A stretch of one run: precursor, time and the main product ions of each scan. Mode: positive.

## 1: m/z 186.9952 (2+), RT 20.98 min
strong (>30%): 88.0215 104.9923
medium (5-30%): 83.0855

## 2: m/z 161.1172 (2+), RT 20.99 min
strong (>30%): 87.0441 118.9674 119.9676
medium (5-30%): 57.0701 91.6225 105.0699 119.0855 119.9713 133.0650 133.1011

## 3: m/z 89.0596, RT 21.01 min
strong (>30%): 89.0597
medium (5-30%): 58.0290 72.0445
weak (<5%): 65.9002 69.9601

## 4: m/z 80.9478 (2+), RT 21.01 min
strong (>30%): 79.0542 80.9479
medium (5-30%): 53.0389 64.0033
weak (<5%): 56.2496 59.5471 62.1779 70.6677 78.0485 79.0923

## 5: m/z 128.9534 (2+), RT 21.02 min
strong (>30%): 128.9535
medium (5-30%): 62.9819
weak (<5%): 55.0545 59.9304 69.0699 118.9674

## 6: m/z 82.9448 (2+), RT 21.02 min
strong (>30%): 55.0546

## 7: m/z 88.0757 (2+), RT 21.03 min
strong (>30%): 88.0757
medium (5-30%): 70.0652
weak (<5%): 56.0498 60.0446 72.9981

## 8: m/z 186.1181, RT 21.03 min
strong (>30%): 186.1183
medium (5-30%): 51.9249

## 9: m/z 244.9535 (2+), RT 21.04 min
strong (>30%): 80.9479 104.9923
medium (5-30%): 133.1017 157.1014 161.0962 171.1170 175.1117 189.1276 227.1432
weak (<5%): 161.1326

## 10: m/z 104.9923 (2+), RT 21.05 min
strong (>30%): 53.6063 56.9371 59.9091 67.9894 70.6908 81.5355 82.3773 87.0440 99.2995

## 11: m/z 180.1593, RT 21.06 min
strong (>30%): 76.9230 95.0470 107.0694 109.1015 120.9650 129.1655 138.9929 139.9961

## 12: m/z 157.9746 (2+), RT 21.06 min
strong (>30%): 116.9719 152.9693
medium (5-30%): 57.9351 93.9559 131.9954 134.9587 170.9798 175.9851
weak (<5%): 75.9453 98.9612

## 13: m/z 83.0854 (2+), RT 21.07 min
strong (>30%): 55.0546
medium (5-30%): 83.0855

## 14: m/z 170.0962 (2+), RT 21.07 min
strong (>30%): 111.0917 170.0964
medium (5-30%): 70.0652 92.0494 93.0573
weak (<5%): 59.0607 68.0496

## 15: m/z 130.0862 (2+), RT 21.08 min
strong (>30%): 89.0597
medium (5-30%): 86.0059 88.0757

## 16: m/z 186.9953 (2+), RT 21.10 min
strong (>30%): 88.0215 104.9923
medium (5-30%): 83.0855 109.1013
weak (<5%): 105.0480

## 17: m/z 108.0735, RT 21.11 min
strong (>30%): 90.0631
medium (5-30%): 54.9784 80.0495 93.0578

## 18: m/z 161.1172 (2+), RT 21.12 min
strong (>30%): 87.0441 119.9676
medium (5-30%): 105.0700 118.9675 119.0855 119.9713 133.0649 133.1011 154.9644 155.9649

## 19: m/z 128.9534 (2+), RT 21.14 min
strong (>30%): 128.9535
medium (5-30%): 62.9819
weak (<5%): 55.0545 69.0699 111.0917

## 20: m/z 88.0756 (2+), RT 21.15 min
strong (>30%): 88.0757
medium (5-30%): 70.0652
weak (<5%): 56.0498 60.0446 72.9981

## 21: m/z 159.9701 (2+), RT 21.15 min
strong (>30%): 118.9674 154.9647
medium (5-30%): 59.9305 95.9513 133.9909 136.9542 172.9754
weak (<5%): 77.9408

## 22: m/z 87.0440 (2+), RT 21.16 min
strong (>30%): 87.0440
medium (5-30%): 59.0494 70.0652
weak (<5%): 53.0026 56.9893 57.4419 60.4628 69.0335 82.4472 103.6603

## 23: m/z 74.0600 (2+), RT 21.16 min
strong (>30%): 74.0601
medium (5-30%): 56.0498 57.0338
weak (<5%): 70.5977 84.4549 86.9461

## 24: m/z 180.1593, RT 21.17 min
strong (>30%): 56.0613 95.9807 104.0502 138.9931

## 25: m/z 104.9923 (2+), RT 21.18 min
strong (>30%): 59.7864 61.0285 64.0886 87.0441 90.0212 91.6227 95.3920 98.2110 102.5963 116.0678

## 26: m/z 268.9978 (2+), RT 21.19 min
strong (>30%): 104.9923
medium (5-30%): 139.0026 157.0132
weak (<5%): 57.0702 111.0077

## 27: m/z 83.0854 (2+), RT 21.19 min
strong (>30%): 55.0546
medium (5-30%): 83.0855

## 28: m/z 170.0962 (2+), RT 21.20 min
strong (>30%): 111.0917 170.0965
medium (5-30%): 70.0652 92.0495 93.0573
weak (<5%): 59.0607 68.0496

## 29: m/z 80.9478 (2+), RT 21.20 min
strong (>30%): 80.9479
medium (5-30%): 79.0542
weak (<5%): 53.0389 54.0341 58.7424 59.0380 59.5084 73.2882

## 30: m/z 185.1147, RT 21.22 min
strong (>30%): 185.1149
weak (<5%): 57.0701 59.0607 67.0544 71.0491 86.1226 95.0854 107.0854 129.0184 178.8540

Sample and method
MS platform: Thermo Exactive Plus Orbitrap
Run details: method: HILIC, positive mode; run type: blank
Data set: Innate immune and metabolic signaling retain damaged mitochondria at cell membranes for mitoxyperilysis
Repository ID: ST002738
